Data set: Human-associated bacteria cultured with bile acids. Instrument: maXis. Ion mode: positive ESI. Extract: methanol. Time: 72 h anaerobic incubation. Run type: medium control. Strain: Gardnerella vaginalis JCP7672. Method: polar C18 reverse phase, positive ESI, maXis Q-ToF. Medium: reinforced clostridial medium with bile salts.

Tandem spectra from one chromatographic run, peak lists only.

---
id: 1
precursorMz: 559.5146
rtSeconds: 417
peak_list:
  559.515: 999
  158.950: 121
  357.144: 116
  437.262: 94
  184.878: 87
  184.120: 67
  308.250: 67
  421.898: 65
  142.920: 60
  284.813: 60

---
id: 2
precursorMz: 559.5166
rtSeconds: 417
peak_list:
  559.515: 999
  226.939: 107
  216.910: 101
  357.135: 82
  197.098: 69
  218.922: 65
  311.295: 55
  439.312: 51
  249.145: 49
  530.809: 48

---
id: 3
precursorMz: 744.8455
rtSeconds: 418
peak_list:
  200.941: 999
  336.919: 287
  404.902: 141
  472.901: 122
  499.167: 112
  337.925: 73
  582.879: 72
  430.909: 54
  336.846: 54
  264.158: 47

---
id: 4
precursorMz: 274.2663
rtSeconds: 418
peak_list:
  274.265: 999
  256.252: 466
  88.056: 168
  254.230: 168
  106.068: 145
  272.241: 112
  230.232: 81
  231.249: 78
  253.121: 68
  83.030: 66

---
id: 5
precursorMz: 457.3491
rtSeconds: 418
peak_list:
  457.347: 999
  184.878: 342
  185.876: 90
  148.025: 84
  284.799: 71
  307.123: 71
  283.252: 68
  227.192: 62
  308.172: 55
  455.242: 55

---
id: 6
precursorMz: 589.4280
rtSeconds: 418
peak_list:
  589.429: 999
  184.876: 420
  252.869: 344
  320.852: 256
  250.170: 213
  226.938: 166
  90.957: 131
  438.194: 127
  336.920: 111
  223.083: 106

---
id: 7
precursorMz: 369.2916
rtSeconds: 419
peak_list:
  369.295: 999
  184.882: 183
  90.958: 114
  239.105: 87
  155.960: 65
  294.283: 65
  351.011: 62

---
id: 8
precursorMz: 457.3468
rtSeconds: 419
peak_list:
  457.343: 999
  184.876: 143
  202.886: 55
  165.083: 50
  230.249: 50
  455.453: 38
  227.186: 36
  288.131: 36
  414.278: 36
  228.181: 34

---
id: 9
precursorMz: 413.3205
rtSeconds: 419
peak_list:
  413.317: 999
  209.060: 138
  82.927: 123
  333.323: 102
  141.056: 97
  372.164: 93
  91.035: 83
  185.879: 78
  215.122: 74
  343.122: 74

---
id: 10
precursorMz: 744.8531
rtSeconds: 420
peak_list:
  200.941: 999
  336.919: 360
  226.940: 156
  404.909: 149
  158.950: 79
  83.041: 59
  472.903: 58
  174.938: 45
  378.918: 42
  338.928: 41

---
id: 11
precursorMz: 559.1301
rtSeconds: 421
peak_list:
  559.132: 999
  90.958: 94
  311.293: 77
  200.941: 68
  283.261: 66
  256.252: 62
  557.405: 54
  218.909: 50
  216.916: 48
  281.040: 47

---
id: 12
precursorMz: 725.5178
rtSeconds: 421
peak_list:
  725.526: 999
  320.855: 399
  200.941: 334
  498.311: 271
  453.238: 264
  469.267: 262
  252.865: 257
  685.437: 257
  497.312: 255
  388.846: 238
